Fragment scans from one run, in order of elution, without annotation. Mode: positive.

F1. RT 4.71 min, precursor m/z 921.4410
strong (>30%): 643.2914 921.4406
medium (5-30%): 301.1413

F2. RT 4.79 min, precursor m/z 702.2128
strong (>30%): 702.2106 371.1005 355.0688
medium (5-30%): 429.0868 445.1229 644.2941 643.2909 341.0158 281.0494 667.1719 223.0639 184.0732 297.0812
weak (<5%): 267.0013

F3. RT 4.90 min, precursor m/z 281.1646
strong (>30%): 151.0283 150.0271 149.0227
medium (5-30%): 281.1658 207.0915 206.0880
weak (<5%): 122.0314 121.0308 205.0913 57.0771 123.0351

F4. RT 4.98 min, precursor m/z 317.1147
strong (>30%): 317.1175
medium (5-30%): 256.9681
weak (<5%): 128.9554 258.1548 282.2493 258.2591 256.9530 256.8809 214.9595 299.1873 196.9580 300.2367 300.2594 59.0632

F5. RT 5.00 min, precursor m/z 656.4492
strong (>30%): 639.4279 656.4550
medium (5-30%): 119.0863 621.3958 639.3260
weak (<5%): 383.2522 467.3731 639.3033 266.1767 505.3473 309.0502 371.2834 519.3296 591.3801

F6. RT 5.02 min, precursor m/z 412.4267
strong (>30%): 395.3905 412.4251 59.0634
medium (5-30%): 395.3455 377.3893 88.1133 109.1003
weak (<5%): 97.1022

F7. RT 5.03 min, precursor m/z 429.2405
strong (>30%): 429.2404
medium (5-30%): 165.0898
weak (<5%): 383.3371 59.0620 412.3977 380.3667 295.2597 412.3414 362.3474 205.1120 205.1262 85.1061 95.0823

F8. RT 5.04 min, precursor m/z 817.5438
strong (>30%): 817.5472 688.3899
medium (5-30%): 632.3299 744.4576 576.2659 219.1745 800.5184 470.2275
weak (<5%): 163.1106 526.2919 697.5212 759.5553 364.1888 713.4943

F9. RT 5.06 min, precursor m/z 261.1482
strong (>30%): 98.9755
medium (5-30%): 158.9956 99.9788 159.0334 201.0617 140.0028 226.1789 141.0016 200.0593 160.0538 160.0393 159.9944 160.0044

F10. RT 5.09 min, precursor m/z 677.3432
strong (>30%): 184.0728 185.0758
medium (5-30%): 186.0772
weak (<5%): 659.5386 124.9991

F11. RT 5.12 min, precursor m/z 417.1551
strong (>30%): 417.1593 357.2517
medium (5-30%): 348.2408 387.2664 229.0110 400.2670 162.9461 400.3376 335.1820 361.0992
weak (<5%): 357.7591 147.0246 222.0166 273.2108

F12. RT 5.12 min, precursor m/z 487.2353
strong (>30%): 417.1609 487.2392
medium (5-30%): 147.0206 228.9985 361.1127
weak (<5%): 301.1389 470.4040 97.0765 165.0354 434.4119 147.1176 361.0838 59.0606

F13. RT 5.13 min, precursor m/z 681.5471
strong (>30%): 681.5521
medium (5-30%): 622.4775 498.4867 621.3080
weak (<5%): 509.1839 565.2518 621.3453 492.4736 474.4784 621.3751 639.3355 59.0633

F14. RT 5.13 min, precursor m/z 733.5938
strong (>30%): 675.5446
medium (5-30%): 733.5939 184.0732
weak (<5%): 414.3027

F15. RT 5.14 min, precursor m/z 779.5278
strong (>30%): 779.5276 697.5245
medium (5-30%): 638.4520 514.4652
weak (<5%): 184.0769 698.4897

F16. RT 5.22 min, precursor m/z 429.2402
strong (>30%): 429.2386
medium (5-30%): 165.0909 370.2511
weak (<5%): 412.3751 59.0622 412.3986 383.3328 419.2469 394.4204 412.3261 383.3245 376.3944 129.1046 370.2760

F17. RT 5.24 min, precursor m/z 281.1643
strong (>30%): 151.0278 150.0261 149.0232
medium (5-30%): 281.1639 207.0914 206.0894 205.0844
weak (<5%): 121.0294 123.0358 122.0366

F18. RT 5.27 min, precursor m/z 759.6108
strong (>30%): 701.5598
medium (5-30%): 184.0735 759.6078

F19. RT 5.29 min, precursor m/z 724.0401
strong (>30%): 664.4661 540.4760 665.4697
medium (5-30%): 541.4794 724.0410
weak (<5%): 500.4781 146.9811

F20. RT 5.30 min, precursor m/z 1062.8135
strong (>30%): 1062.8170 701.5576 723.5399
medium (5-30%): 664.4639 184.0717 724.5370
weak (<5%): 540.4847 702.5508

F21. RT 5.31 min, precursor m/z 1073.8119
strong (>30%): 723.5400 1073.8160
medium (5-30%): 664.4692 724.5432 540.4767

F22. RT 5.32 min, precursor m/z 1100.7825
strong (>30%): 1100.7924 723.5427
medium (5-30%): 724.5442
weak (<5%): 725.5446 666.4666 665.4550 664.4845 540.4705 664.4609 822.5081 776.5312 664.4385 776.5804 701.5665

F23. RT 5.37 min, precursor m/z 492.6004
strong (>30%): 102.1285
medium (5-30%): 149.0245
weak (<5%): 391.2756 419.2411 475.2950 60.0813 363.1679 293.2353 101.1064

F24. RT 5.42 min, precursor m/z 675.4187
strong (>30%): 675.4192 184.0727
weak (<5%): 397.2897 657.5330 673.4387 124.9991 474.4575

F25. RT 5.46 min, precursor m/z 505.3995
strong (>30%): 59.0634
medium (5-30%): 392.2842 447.4055 149.0242 135.1182

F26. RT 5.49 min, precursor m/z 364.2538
strong (>30%): 364.2581
medium (5-30%): 162.9409 250.2598 86.1013 252.0574 355.2609 162.9488 347.3130
weak (<5%): 86.0713 329.2483

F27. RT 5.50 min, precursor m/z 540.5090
strong (>30%): 540.5054
medium (5-30%): 59.0635 523.4321
weak (<5%): 523.4556 505.4585 491.4645 271.1630 464.4324 88.1146 327.1988 135.0831 523.5073

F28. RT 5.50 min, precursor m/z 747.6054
strong (>30%): 689.5596 747.6059
medium (5-30%): 184.0728

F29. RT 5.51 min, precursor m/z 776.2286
strong (>30%): 776.2270 717.4418 593.4536
medium (5-30%): 355.0691 371.1005 184.0737 429.0929 445.1188 281.0544 503.1049 341.0206 741.1920 774.0493 571.4610

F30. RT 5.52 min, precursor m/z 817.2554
strong (>30%): 817.2642
medium (5-30%): 759.5886 219.1733 179.1041 730.5493 526.3303 744.4446 800.5294 470.2400 184.0695 758.5602 800.5651 758.4532
weak (<5%): 759.5156

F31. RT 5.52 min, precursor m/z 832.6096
strong (>30%): 774.5632 832.5988
medium (5-30%): 750.5591 184.0739
weak (<5%): 774.6207 649.5110 647.4572

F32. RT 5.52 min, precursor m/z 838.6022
strong (>30%): 780.5524
medium (5-30%): 838.6085 184.0729

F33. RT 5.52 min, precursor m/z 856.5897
strong (>30%): 856.5832
medium (5-30%): 798.5822 798.5436 184.0727 797.5327
weak (<5%): 796.4778 185.0816 755.5350 71.0643 749.5626 798.4896 776.5000 542.2966 821.5729

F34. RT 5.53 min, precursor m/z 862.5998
strong (>30%): 804.5518
medium (5-30%): 862.6105 184.0729
weak (<5%): 585.5176 845.4812

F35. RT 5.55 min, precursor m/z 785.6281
strong (>30%): 727.5709 219.1734 220.1774 184.0728
medium (5-30%): 310.3099 768.5621 768.5308
weak (<5%): 750.5525 729.4708 203.1460 726.4680 768.4989

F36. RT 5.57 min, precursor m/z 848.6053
strong (>30%): 730.5457 506.4918 830.5936 184.0739 806.4939
medium (5-30%): 731.5330 524.5037 665.5129 790.5158 750.5529 250.2516 752.4899 553.3193 552.3300

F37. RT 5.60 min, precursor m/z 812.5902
strong (>30%): 754.5343 812.5887
medium (5-30%): 184.0733
weak (<5%): 752.5162

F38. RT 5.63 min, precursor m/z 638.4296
strong (>30%): 621.3096
medium (5-30%): 638.4353 509.1860 565.2542
weak (<5%): 88.1135 453.1226 279.1159 223.0552 271.2074 335.1757

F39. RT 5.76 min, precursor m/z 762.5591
strong (>30%): 704.5774
medium (5-30%): 184.0727 703.5729
weak (<5%): 621.4830 185.0760

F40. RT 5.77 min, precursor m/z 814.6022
strong (>30%): 756.5538
medium (5-30%): 814.6060 184.0727

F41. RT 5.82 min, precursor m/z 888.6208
strong (>30%): 830.5709 888.6201
medium (5-30%): 628.5361 184.0727
weak (<5%): 627.5451 611.5492 757.5388

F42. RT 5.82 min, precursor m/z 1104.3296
strong (>30%): 703.5739 1104.3365 725.5551
medium (5-30%): 802.5434 666.4758 726.5642 184.0707 802.5153 727.5596 780.5511 666.5148
weak (<5%): 778.5057 726.5359 704.5653

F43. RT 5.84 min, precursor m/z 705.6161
strong (>30%): 184.0726 185.0755 186.0773
medium (5-30%): 687.5713 703.3298
weak (<5%): 125.0000

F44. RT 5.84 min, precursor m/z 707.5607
strong (>30%): 184.0729 186.0772 185.0758
medium (5-30%): 187.0803
weak (<5%): 705.5842 188.0816

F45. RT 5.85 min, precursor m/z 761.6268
strong (>30%): 703.5734
medium (5-30%): 761.6235 184.0736

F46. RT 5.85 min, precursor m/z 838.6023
strong (>30%): 780.5527
medium (5-30%): 838.6027 184.0733

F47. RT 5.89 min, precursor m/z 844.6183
strong (>30%): 844.6123
medium (5-30%): 786.5788 785.4484 264.2669
weak (<5%): 757.5552 520.5106 502.4974 785.5814 184.0728 661.4445 778.5389 807.5568

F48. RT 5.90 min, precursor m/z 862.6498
strong (>30%): 844.6121 520.5076
medium (5-30%): 264.2689 538.5178 502.4978 804.5494
weak (<5%): 682.5588 282.2791 490.4962

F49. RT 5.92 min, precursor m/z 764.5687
strong (>30%): 706.5367 764.5630
medium (5-30%): 184.0726 623.5024

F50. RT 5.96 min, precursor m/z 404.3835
strong (>30%): 369.3526
medium (5-30%): 384.2723
weak (<5%): 161.1322 147.1179 175.1472 375.2678 135.1190 215.1786 243.2112 233.2255

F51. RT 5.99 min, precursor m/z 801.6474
strong (>30%): 219.1744 184.0733
medium (5-30%): 742.5208 618.5219 784.5427 784.5106
weak (<5%): 798.5642

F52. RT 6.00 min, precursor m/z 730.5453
strong (>30%): 184.0729 185.0754
medium (5-30%): 712.5844 728.2617 125.0000
weak (<5%): 86.0975

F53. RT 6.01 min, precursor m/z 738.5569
strong (>30%): 738.5462 725.5582
medium (5-30%): 597.4901 692.5020 666.4779 568.5063 679.4706
weak (<5%): 542.4871 184.0740 679.5034 666.5303 726.5652 549.4948 542.5118

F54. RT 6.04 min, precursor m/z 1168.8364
strong (>30%): 1168.8307
medium (5-30%): 804.5513 828.5480 751.5790 751.5517 752.5691 727.5909 778.5337 753.5682 753.6052 754.5489 829.5859 727.5593
weak (<5%): 692.4928

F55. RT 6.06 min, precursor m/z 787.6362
strong (>30%): 729.5899
medium (5-30%): 184.0733 727.5732

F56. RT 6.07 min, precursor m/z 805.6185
strong (>30%): 805.6157
medium (5-30%): 184.0731 746.4805
weak (<5%): 622.4879 782.5708 621.4922 787.6094

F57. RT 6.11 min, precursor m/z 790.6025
strong (>30%): 732.5532
medium (5-30%): 184.0735

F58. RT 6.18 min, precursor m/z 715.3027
strong (>30%): 574.5013 184.0724 574.4678 184.0827
medium (5-30%): 573.4756 185.0822

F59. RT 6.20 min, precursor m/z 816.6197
strong (>30%): 758.5692
medium (5-30%): 816.6082 184.0733

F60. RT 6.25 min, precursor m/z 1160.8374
strong (>30%): 780.5513 1160.8359 758.5642 781.5528 804.5507 782.5721 759.5671
medium (5-30%): 805.5532 783.5685 184.0739 721.4830
weak (<5%): 721.4545 597.4744 621.4891

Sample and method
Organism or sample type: Homo sapiens
Study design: Plasma from bariatric weight loss clinic patients with different glycemic status (normoglycemic, pre-diabetic, diabetic) and with or without neuropathy was profiled by untargeted metabolomics. The design allows comparing glycemic groups and neuropathy status.
Clinical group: diabetic
Method: reversed-phase LC-MS positive mode QTOF
Material: plasma
Neuropathy: absent
Title: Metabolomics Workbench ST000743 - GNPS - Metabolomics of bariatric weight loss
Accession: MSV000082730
